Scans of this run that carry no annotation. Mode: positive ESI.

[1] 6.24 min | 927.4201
(89.0614;10) (133.0872;9) (157.1006;11) (241.0318;9) (305.2283;9) (525.2688;16) (685.3655;9) (865.4249;16) (866.4341;12) (867.3907;13) (868.3928;12) (905.4810;9) (923.0294;22) (923.4749;8) (924.0244;9) (925.4359;63) (925.5630;16) (927.4280;100)

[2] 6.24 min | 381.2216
(87.0424;3) (131.0881;2) (195.1184;2) (197.0533;5) (260.2078;3) (282.2156;2) (300.7552;2) (302.2579;2) (305.0993;3) (311.2970;3) (321.2029;36) (322.2132;15) (359.2193;3) (360.2244;4) (366.0252;3) (379.2093;5) (379.2661;5) (381.2250;100)

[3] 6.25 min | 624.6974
(540.0037;7) (563.2809;3) (622.0298;100) (623.0315;19) (624.7048;8)

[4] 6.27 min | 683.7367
(89.0578;20) (127.1480;13) (133.0844;30) (144.0794;14) (177.1149;21) (291.2339;10) (311.1934;14) (385.1776;23) (407.2091;18) (676.4062;11) (680.1135;12) (680.4328;11) (681.3480;15) (681.4161;27) (681.7448;33) (681.9240;53) (682.0805;44) (683.7396;100)

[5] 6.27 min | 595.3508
(85.0995;9) (89.0606;31) (133.0841;26) (144.0754;11) (166.0865;12) (177.1125;18) (190.1202;9) (355.2307;8) (385.1732;10) (493.2659;11) (495.2441;12) (537.3044;10) (588.6223;9) (592.0478;17) (592.3225;10) (593.3774;23) (593.6876;11) (595.3452;100)

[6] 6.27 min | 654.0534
(117.0928;6) (133.0851;21) (166.0890;10) (177.1119;8) (188.1006;10) (196.1143;8) (200.0993;7) (221.1376;17) (291.2312;8) (385.1784;12) (591.3124;9) (645.4009;6) (651.0779;9) (651.3422;23) (652.0338;8) (652.3312;7) (652.4117;19) (654.0518;100)

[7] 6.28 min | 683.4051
(89.0581;6) (133.0862;14) (166.0875;6) (177.1096;9) (188.1059;4) (221.1399;4) (254.1428;5) (311.2027;4) (385.1809;8) (639.3635;5) (676.0836;5) (676.4030;5) (680.4337;8) (680.9276;6) (681.3513;6) (681.4329;10) (681.7520;22) (683.4029;100)

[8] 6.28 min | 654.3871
(89.0582;9) (121.0611;4) (133.0868;13) (155.0970;5) (177.1106;13) (188.1021;5) (199.0936;6) (232.1345;5) (254.1402;5) (355.2269;7) (451.2296;4) (651.1129;4) (651.3414;12) (651.4072;7) (652.3439;4) (652.4070;31) (652.7350;21) (654.3881;100)

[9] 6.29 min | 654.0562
(89.0589;12) (133.0847;18) (146.0941;3) (166.0907;5) (177.1129;9) (188.1031;6) (232.1279;4) (276.1584;4) (291.2278;4) (407.2025;4) (451.2291;3) (646.7288;9) (647.0587;8) (651.0887;8) (651.3382;8) (651.4062;7) (652.3991;40) (654.0512;100)

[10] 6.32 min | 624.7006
(85.0993;4) (89.0582;14) (133.0846;17) (144.0739;6) (166.0901;7) (177.1117;10) (188.1017;7) (232.1264;5) (247.2048;4) (291.2324;4) (407.2039;5) (451.2295;6) (617.3687;5) (617.7133;5) (621.7314;7) (622.0270;45) (623.0441;34) (624.7003;100)

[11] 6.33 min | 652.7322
(87.0441;10) (89.0574;29) (121.0640;14) (127.1465;9) (133.0849;32) (144.0763;12) (177.1127;24) (210.1143;15) (247.2065;15) (291.2290;11) (451.2322;10) (495.2552;10) (645.0687;10) (647.0554;16) (647.3915;12) (650.7499;33) (651.0823;24) (652.7325;100)

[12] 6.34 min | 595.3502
(85.0996;5) (89.0580;13) (121.0645;5) (133.0856;18) (166.0892;6) (177.1108;9) (188.1002;5) (210.1164;5) (221.1362;6) (232.1292;5) (247.2036;5) (254.1406;6) (291.2292;5) (407.2005;5) (451.2299;5) (495.2531;5) (593.6992;17) (595.3488;100)

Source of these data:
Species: Homo sapiens
Mass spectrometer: maXis
Study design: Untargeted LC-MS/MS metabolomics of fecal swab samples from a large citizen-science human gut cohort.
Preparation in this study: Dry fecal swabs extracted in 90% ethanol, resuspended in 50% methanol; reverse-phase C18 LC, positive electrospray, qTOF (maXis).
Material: feces
Extract: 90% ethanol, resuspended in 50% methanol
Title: AmericanGut3K dataset
